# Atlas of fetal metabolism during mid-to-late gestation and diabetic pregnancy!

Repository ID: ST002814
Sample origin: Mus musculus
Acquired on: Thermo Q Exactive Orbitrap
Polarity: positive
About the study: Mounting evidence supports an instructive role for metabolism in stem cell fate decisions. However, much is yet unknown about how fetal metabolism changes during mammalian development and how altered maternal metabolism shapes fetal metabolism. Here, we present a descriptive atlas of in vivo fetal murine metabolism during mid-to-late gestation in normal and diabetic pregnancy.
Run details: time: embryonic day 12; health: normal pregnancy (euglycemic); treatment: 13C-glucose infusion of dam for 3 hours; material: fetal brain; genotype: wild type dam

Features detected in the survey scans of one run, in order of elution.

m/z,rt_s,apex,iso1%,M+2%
760.635,1135,3.2e4,38,69
424.810,1135,2.8e4,-,-
94.954,1135,2.8e4,-,-
421.171,1135,2.8e4,-,-
160.924,1135,2.8e4,-,-
524.766,1135,2.7e4,-,-
400.766,1135,2.6e4,-,-
676.653,1135,2.6e4,-,-
94.926,1135,2.5e4,-,-
94.906,1135,2.4e4,-,-
370.752,1135,2.4e4,-,-
160.955,1135,2.2e4,-,-
822.634,1135,2.0e4,-,-
562.721,1135,1.9e4,-,-
98.926,1135,1.8e4,-,-
416.740,1135,1.7e4,-,-
724.677,1135,1.7e4,58,67
356.776,1135,1.6e4,-,-
220.863,1135,1.5e4,-,-
89.069,1135,1.5e4,-,-
380.782,1135,1.5e4,-,-
498.723,1135,1.4e4,-,-
678.651,1135,1.4e4,-,-
250.094,1135,1.4e4,-,-
250.036,1135,1.3e4,-,-
692.679,1135,1.2e4,-,-
683.691,1135,1.2e4,-,-
626.723,1135,1.2e4,-,-
838.608,1135,1.2e4,-,-
684.691,1135,1.2e4,-,-
198.898,1135,1.2e4,-,-
675.704,1135,1.2e4,-,-
703.668,1135,1.1e4,-,-
284.874,1135,1.1e4,-,-
783.647,1135,1.1e4,-,-
702.668,1135,1.1e4,-,-
342.826,1135,1.1e4,-,-
784.646,1135,1.1e4,-,-
350.005,1135,9.9e3,-,-
794.638,1135,9.5e3,-,-
200.920,1135,9.5e3,-,-
653.690,1135,9.3e3,-,-
372.750,1135,9.3e3,-,-
764.633,1135,9.3e3,-,-
650.687,1135,8.5e3,-,-
800.587,1135,8.4e3,-,-
711.655,1135,7.7e3,-,-
960.547,1135,7.6e3,-,-
288.005,1138,1.4e5,7,16
438.786,1138,1.3e5,-,-
243.979,1138,1.2e5,-,-
476.742,1138,8.5e4,-,-
176.868,1138,6.0e4,-,-
638.697,1138,6.0e4,-,-
240.872,1138,4.5e4,-,-
440.784,1138,4.0e4,-,-
414.742,1138,3.9e4,-,-
644.705,1138,3.8e4,23,58
176.937,1138,3.3e4,-,-
137.980,1138,3.3e4,-,-
640.696,1138,3.1e4,47,39
722.678,1138,2.8e4,-,-
254.864,1138,2.7e4,-,-
160.895,1138,2.7e4,-,-
540.739,1138,2.6e4,-,-
738.652,1138,2.5e4,-,-
176.847,1138,2.5e4,-,-
860.591,1138,1.8e4,-,-
280.826,1138,1.7e4,-,-
157.979,1138,1.6e4,-,-
176.814,1138,1.6e4,-,-
240.885,1138,1.5e4,-,-
862.589,1138,1.4e4,-,-
610.700,1138,1.4e4,-,-
436.723,1138,1.3e4,-,-
846.616,1138,1.3e4,-,-
143.926,1138,1.3e4,-,-
791.634,1138,1.2e4,-,-
598.679,1138,1.2e4,-,-
824.633,1138,1.2e4,-,-
740.651,1138,1.2e4,-,-
546.748,1138,1.2e4,-,-
742.655,1138,1.2e4,-,-
741.656,1138,1.2e4,-,-
578.695,1138,1.2e4,-,-
160.872,1138,1.2e4,-,-
733.669,1138,1.1e4,-,-
611.701,1138,1.0e4,-,-
776.659,1138,1.0e4,-,-
826.635,1138,1.0e4,-,-
864.588,1138,9.7e3,-,-
803.624,1138,9.5e3,-,-
318.782,1138,9.0e3,-,-
603.714,1138,8.9e3,-,-
834.624,1138,8.5e3,-,-
277.093,1142,6.8e4,16,-
176.850,1142,5.5e4,-,-
232.039,1142,5.5e4,-,-
94.920,1142,3.8e4,-,-
94.933,1142,2.2e4,-,-
576.697,1142,2.2e4,-,-
245.978,1142,1.5e4,-,-
806.661,1142,1.4e4,-,-
178.847,1142,1.3e4,-,-
798.590,1142,1.2e4,-,-
602.714,1142,1.1e4,-,-
619.687,1142,9.0e3,-,-
81.988,1142,9.0e3,-,-
778.607,1142,8.5e3,-,-
753.646,1142,8.5e3,-,-
250.008,1145,1.4e4,-,-
112.931,1145,1.3e4,-,-
840.607,1145,9.5e3,-,-
882.571,1145,9.0e3,-,-
669.665,1145,7.2e3,-,-
153.957,1148,2.2e4,-,-
139.977,1148,5.6e3,-,-
842.610,1148,5.4e3,-,-
351.129,1152,7.8e3,-,-
176.939,1152,6.4e3,-,-
299.304,1155,6.8e3,-,-
138.054,1155,4.9e3,-,-
176.127,1159,4.8e3,-,-
212.052,1162,1.2e4,-,-
147.168,1162,5.7e3,-,-
156.980,1162,4.5e3,-,-
212.135,1166,9.7e3,-,-
569.709,1166,6.1e3,-,-
699.665,1166,5.2e3,-,-
776.608,1170,1.1e4,-,-
387.961,1170,7.9e3,-,-
124.041,1170,5.0e3,-,-
212.127,1173,5.1e4,-,-
118.100,1173,6.6e3,-,-
198.006,1173,5.7e3,-,-
600.709,1173,5.4e3,-,-
206.138,1173,5.3e3,-,-
336.809,1176,1.9e4,-,-
418.754,1176,1.1e4,-,-
374.774,1176,6.2e3,-,-
228.884,1176,5.9e3,-,-
280.262,1176,5.5e3,-,-
200.183,1176,5.5e3,-,-
99.055,1176,5.4e3,-,-
372.776,1180,1.0e4,-,-
536.665,1180,6.8e3,-,-
100.039,1180,5.0e3,-,-
234.864,1183,1.8e4,-,-
290.830,1183,1.5e4,-,-
332.787,1183,1.2e4,-,-
454.722,1183,9.1e3,-,-
402.780,1183,6.9e3,-,-
280.843,1183,6.6e3,-,-
134.080,1183,6.5e3,-,-
256.862,1183,5.6e3,-,-
250.842,1186,2.6e4,-,-
320.835,1186,1.4e4,-,-
356.802,1186,1.2e4,-,-
332.840,1186,1.2e4,-,-
174.895,1186,1.0e4,-,-
520.691,1186,6.8e3,-,-
376.800,1186,6.5e3,-,-
129.091,1186,4.2e3,-,-
212.062,1190,5.5e4,7,-
194.876,1190,2.8e4,-,-
238.890,1190,2.0e4,-,-
316.814,1190,1.4e4,-,-
438.748,1190,1.2e4,-,-
250.896,1190,1.1e4,-,-
212.851,1190,9.9e3,-,-
236.862,1190,8.6e3,-,-
164.091,1190,8.3e3,-,-
118.072,1190,7.3e3,-,-
154.917,1190,6.8e3,-,-
252.840,1190,6.2e3,-,-
124.040,1190,5.3e3,-,-
276.855,1190,5.3e3,-,-
392.285,1190,5.1e3,-,-
212.178,1194,3.2e4,-,-
152.919,1194,2.6e4,-,-
274.857,1194,1.8e4,-,-
410.817,1194,9.7e3,-,-
316.867,1194,9.1e3,-,-
372.862,1194,8.4e3,-,-
422.774,1194,8.4e3,-,-
328.872,1194,7.5e3,-,-
294.885,1194,7.4e3,-,-
371.987,1194,7.0e3,-,-
235.902,1194,6.3e3,-,-
282.879,1194,5.7e3,-,-
461.136,1194,5.4e3,-,-
178.099,1194,5.1e3,-,-
342.168,1194,4.6e3,-,-
218.891,1197,3.2e4,-,-
234.869,1197,2.8e4,-,-
266.864,1197,2.6e4,-,-
394.844,1197,1.6e4,-,-
328.864,1197,1.2e4,-,-
235.956,1197,1.2e4,-,-
300.840,1197,1.1e4,-,-
